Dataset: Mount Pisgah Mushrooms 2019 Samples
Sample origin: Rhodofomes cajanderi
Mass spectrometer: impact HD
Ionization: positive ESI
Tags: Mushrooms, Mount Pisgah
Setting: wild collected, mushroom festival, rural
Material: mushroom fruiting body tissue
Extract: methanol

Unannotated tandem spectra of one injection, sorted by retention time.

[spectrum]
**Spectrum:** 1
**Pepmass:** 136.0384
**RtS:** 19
[91.996, 18.2] [94.012, 5.1] [109.024, 3.7]
[119.010, 100.0] [120.013, 6.6] [136.038, 55.3]

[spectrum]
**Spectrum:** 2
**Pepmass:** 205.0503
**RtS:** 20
[84.016, 8.9] [84.999, 100.0] [86.003, 10.4]
[96.017, 10.2] [98.033, 6.7] [116.045, 11.9]
[124.014, 8.7] [126.029, 14.0] [138.031, 33.3]
[144.042, 21.8] [144.080, 10.3] [145.027, 9.7]
[158.060, 11.3] [205.050, 7.1]

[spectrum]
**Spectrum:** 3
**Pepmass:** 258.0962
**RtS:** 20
[71.042, 3.2] [86.068, 32.0] [98.957, 16.7]
[104.080, 71.3] [105.084, 3.4] [124.975, 100.0]
[166.042, 13.4] [184.054, 52.9] [258.097, 5.2]

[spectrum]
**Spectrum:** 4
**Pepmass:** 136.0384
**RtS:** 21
[91.996, 21.8] [94.012, 6.8] [109.025, 8.0]
[119.010, 100.0] [120.013, 6.6] [136.038, 47.8]

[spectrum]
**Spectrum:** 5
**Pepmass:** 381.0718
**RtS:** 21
[84.015, 15.8] [112.025, 28.6] [126.030, 21.9]
[138.031, 54.8] [144.043, 23.9] [150.070, 18.7]
[152.048, 33.2] [187.089, 22.3] [189.054, 54.3]
[189.105, 21.5] [200.111, 15.3] [203.035, 100.0]
[205.051, 66.4] [379.116, 23.2]

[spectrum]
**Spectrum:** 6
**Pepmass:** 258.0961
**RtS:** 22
[84.016, 7.1] [84.052, 8.8] [86.068, 29.8]
[98.957, 14.5] [104.080, 64.7] [112.024, 5.2]
[116.045, 8.6] [124.975, 100.0] [126.042, 3.7]
[130.026, 14.7] [166.042, 14.5] [184.054, 50.5]
[195.095, 3.7] [258.095, 4.5]

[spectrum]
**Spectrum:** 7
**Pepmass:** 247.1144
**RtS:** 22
[69.998, 3.9] [72.050, 9.6] [84.016, 13.2]
[85.000, 5.7] [86.068, 27.1] [95.980, 12.1]
[113.009, 100.0] [114.010, 3.8] [116.045, 5.6]
[130.026, 5.0] [133.036, 3.6] [183.092, 3.3]
[186.095, 3.6] [200.110, 7.0]

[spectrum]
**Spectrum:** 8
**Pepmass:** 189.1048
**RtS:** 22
[70.035, 41.8] [72.050, 100.0] [82.036, 6.4]
[84.016, 13.4] [84.052, 12.8] [84.999, 7.6]
[91.025, 8.5] [116.045, 29.7] [117.020, 5.8]
[118.060, 8.9] [126.067, 9.8] [128.046, 17.8]
[142.063, 19.9] [145.019, 8.8]

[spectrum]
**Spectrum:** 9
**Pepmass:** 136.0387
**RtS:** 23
[65.008, 3.4] [91.026, 16.8] [91.996, 22.9]
[94.013, 9.5] [107.022, 7.2] [109.024, 3.6]
[110.009, 3.5] [119.010, 100.0] [120.012, 7.5]
[136.039, 42.0]

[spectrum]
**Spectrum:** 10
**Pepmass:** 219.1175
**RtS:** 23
[72.049, 21.5] [74.030, 36.1] [84.015, 21.9]
[84.999, 22.3] [86.032, 9.7] [86.067, 100.0]
[96.017, 14.6] [104.044, 10.5] [114.029, 13.7]
[116.045, 22.4] [144.043, 12.8] [158.063, 10.1]
[203.067, 15.9] [217.138, 15.9]

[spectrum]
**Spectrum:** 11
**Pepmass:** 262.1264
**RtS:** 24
[84.016, 24.2] [86.068, 97.5] [87.003, 10.5]
[102.028, 9.1] [104.044, 27.8] [130.026, 33.6]
[131.034, 21.5] [131.058, 43.1] [132.078, 15.9]
[148.037, 18.6] [182.098, 30.2] [200.110, 100.0]
[228.107, 21.4] [246.120, 11.9]

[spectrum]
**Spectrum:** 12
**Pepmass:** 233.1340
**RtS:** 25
[84.016, 28.9] [86.068, 100.0] [97.002, 14.3]
[97.996, 14.1] [101.045, 18.1] [102.028, 12.1]
[104.044, 28.4] [109.997, 12.1] [125.000, 27.9]
[127.063, 11.0] [144.043, 17.5] [152.049, 39.0]
[171.008, 11.1] [191.026, 51.6]

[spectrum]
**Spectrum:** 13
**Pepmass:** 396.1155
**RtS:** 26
[86.068, 4.6] [179.993, 14.0] [201.030, 5.0]
[214.057, 27.1] [229.028, 4.2] [247.039, 100.0]
[248.041, 16.0] [249.036, 4.8] [275.036, 30.5]
[276.038, 6.8] [293.047, 56.4] [294.050, 8.3]
[352.122, 27.7] [353.127, 6.1]

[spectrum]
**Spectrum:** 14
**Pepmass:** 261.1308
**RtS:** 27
[72.050, 9.6] [84.015, 14.4] [85.000, 8.2]
[86.068, 100.0] [102.029, 9.0] [130.026, 24.4]
[131.034, 7.2] [131.058, 12.2] [140.992, 10.0]
[144.042, 7.8] [148.039, 22.5] [182.098, 10.5]
[200.110, 25.4] [228.107, 7.6]

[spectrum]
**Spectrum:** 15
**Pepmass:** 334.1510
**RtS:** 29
[84.016, 34.0] [102.028, 47.0] [104.044, 28.2]
[140.048, 61.7] [144.043, 54.9] [145.075, 33.5]
[148.038, 100.0] [158.060, 25.0] [159.092, 23.3]
[162.054, 37.0] [173.072, 33.7] [200.110, 35.4]
[203.085, 55.4] [235.076, 35.0]

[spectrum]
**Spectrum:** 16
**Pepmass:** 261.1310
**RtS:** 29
[72.051, 27.2] [84.015, 31.0] [85.000, 15.1]
[86.068, 100.0] [116.045, 16.9] [128.084, 14.8]
[130.026, 28.3] [140.993, 27.3] [144.043, 14.2]
[145.051, 20.5] [148.038, 32.5] [161.069, 19.6]
[200.112, 30.5] [214.126, 14.3]

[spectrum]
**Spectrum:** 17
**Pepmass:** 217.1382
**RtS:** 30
[70.034, 15.4] [72.050, 100.0] [84.017, 3.4]
[116.045, 24.5] [118.061, 6.0]

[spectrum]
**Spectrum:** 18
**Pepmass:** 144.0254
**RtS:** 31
[111.996, 35.9] [113.004, 100.0] [114.008, 8.1]
[126.013, 20.4] [144.025, 24.6]

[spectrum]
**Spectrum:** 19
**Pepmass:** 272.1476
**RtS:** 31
[70.034, 85.3] [71.039, 3.5] [84.015, 3.2]
[104.044, 10.9] [129.078, 4.3] [141.080, 48.5]
[142.082, 4.2] [169.078, 13.5] [173.072, 8.2]
[175.089, 5.6] [201.105, 100.0] [202.109, 9.7]

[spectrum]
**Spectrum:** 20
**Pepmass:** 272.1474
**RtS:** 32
[70.034, 100.0] [71.038, 3.3] [104.044, 9.9]
[116.045, 4.0] [120.056, 7.9] [140.011, 3.4]
[141.079, 42.9] [144.025, 4.1] [144.042, 4.4]
[169.076, 8.1] [173.072, 7.0] [175.086, 3.6]
[201.106, 98.0] [202.109, 10.3]

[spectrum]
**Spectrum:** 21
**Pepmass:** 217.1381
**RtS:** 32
[70.034, 36.0] [72.050, 100.0] [73.052, 4.8]
[84.053, 3.0] [86.067, 18.3] [110.951, 3.2]
[111.018, 3.3] [116.045, 42.7] [117.049, 3.3]
[118.052, 4.7] [130.064, 4.6] [153.070, 3.5]

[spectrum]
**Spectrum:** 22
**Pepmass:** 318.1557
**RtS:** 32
[72.050, 58.3] [84.016, 21.9] [86.068, 26.8]
[102.028, 53.5] [141.043, 15.6] [143.095, 43.5]
[144.043, 97.2] [148.039, 100.0] [159.056, 18.8]
[162.055, 43.6] [173.108, 18.8] [184.041, 33.7]
[201.068, 24.6] [219.081, 47.8]

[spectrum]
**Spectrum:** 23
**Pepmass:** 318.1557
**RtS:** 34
[72.050, 69.6] [84.016, 18.4] [86.067, 23.0]
[102.028, 56.8] [116.045, 28.0] [128.083, 24.4]
[143.097, 23.5] [144.043, 78.6] [148.038, 100.0]
[162.055, 54.0] [173.108, 53.7] [184.042, 30.6]
[201.070, 24.1] [219.081, 40.5]

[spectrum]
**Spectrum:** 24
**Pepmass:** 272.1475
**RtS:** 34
[70.034, 70.2] [98.032, 5.4] [104.044, 7.3]
[116.045, 18.6] [120.055, 8.3] [141.080, 47.6]
[142.082, 4.8] [159.055, 4.5] [166.066, 5.0]
[169.077, 23.0] [173.073, 15.5] [201.105, 100.0]
[202.109, 8.3] [272.149, 4.1]

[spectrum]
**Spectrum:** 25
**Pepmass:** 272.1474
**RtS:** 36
[70.035, 57.7] [86.067, 19.3] [104.043, 8.4]
[116.047, 35.6] [117.044, 6.0] [141.079, 25.4]
[143.097, 6.7] [149.006, 5.7] [169.076, 8.7]
[173.071, 26.6] [201.105, 100.0] [213.042, 6.7]
[213.144, 6.9] [218.023, 6.4]

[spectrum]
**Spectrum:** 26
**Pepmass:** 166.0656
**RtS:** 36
[77.009, 7.4] [79.025, 4.2] [91.026, 10.4]
[93.042, 6.6] [95.022, 3.9] [103.027, 83.3]
[104.031, 5.8] [105.018, 6.3] [120.056, 100.0]
[121.059, 8.1]

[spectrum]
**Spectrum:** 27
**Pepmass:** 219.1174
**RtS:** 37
[60.013, 6.2] [86.067, 100.0] [90.025, 4.1]
[95.020, 5.3] [97.997, 7.3] [124.050, 7.4]
[126.067, 3.9] [128.083, 8.8] [130.041, 4.7]
[132.078, 39.8] [137.036, 3.6] [142.063, 3.6]
[172.079, 4.1] [173.109, 15.6]

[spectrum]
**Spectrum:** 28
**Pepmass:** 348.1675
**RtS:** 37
[72.051, 55.3] [86.068, 33.1] [102.029, 34.2]
[128.082, 32.6] [144.043, 100.0] [148.039, 67.8]
[162.055, 63.6] [173.108, 43.2] [183.094, 30.2]
[196.115, 30.4] [201.105, 25.0] [214.127, 65.4]
[231.083, 25.9] [249.093, 63.1]

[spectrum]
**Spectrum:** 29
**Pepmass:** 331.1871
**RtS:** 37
[70.034, 8.3] [72.051, 9.1] [84.015, 17.0]
[86.068, 13.6] [102.028, 13.0] [143.095, 16.6]
[144.043, 100.0] [147.055, 17.4] [159.091, 20.1]
[161.071, 26.5] [162.055, 8.3] [184.041, 23.4]
[201.070, 15.2] [218.097, 8.8]

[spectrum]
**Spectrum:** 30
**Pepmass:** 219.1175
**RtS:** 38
[60.013, 6.1] [86.068, 100.0] [87.072, 4.7]
[90.027, 4.2] [97.998, 5.3] [124.051, 10.6]
[126.066, 4.1] [128.082, 7.4] [132.078, 23.3]
[173.108, 12.9]
